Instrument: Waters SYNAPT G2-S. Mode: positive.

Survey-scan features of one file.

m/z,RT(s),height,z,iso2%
179.918,299,5.2e2,-,-
102.013,299,2.5e2,-,-
283.086,302,3.4e3,-,-
191.107,302,3.2e3,-,-
391.134,302,3.1e3,-,-
193.121,302,3.0e3,-,-
289.102,302,2.5e3,-,-
229.122,302,1.8e3,-,-
123.081,302,1.7e3,-,-
125.987,302,1.3e3,-,-
437.217,302,1.1e3,-,-
159.957,302,1.1e3,-,-
112.956,302,8.1e2,-,-
400.160,302,7.8e2,-,-
471.185,302,7.1e2,-,-
167.107,302,5.8e2,-,-
250.899,302,5.3e2,-,-
455.221,302,4.7e2,-,-
117.960,302,2.9e2,-,-
427.157,307,1.8e3,-,-
151.923,307,1.1e3,-,-
181.086,307,1.0e3,-,-
239.163,307,4.0e2,-,-
309.936,307,3.1e2,-,-
113.964,311,2.4e3,-,-
268.910,311,1.5e3,-,-
122.028,311,1.4e3,-,-
177.054,311,9.0e2,-,-
305.101,311,5.4e2,-,-
237.935,311,4.7e2,-,-
193.918,311,2.5e2,-,-
195.912,315,3.4e3,1,-
409.182,315,2.1e3,-,-
190.934,315,1.8e3,-,-
218.928,315,9.6e2,-,-
158.962,315,9.1e2,-,-
167.918,315,7.1e2,-,-
209.939,315,6.1e2,-,-
209.928,315,5.1e2,-,-
192.949,315,4.3e2,-,-
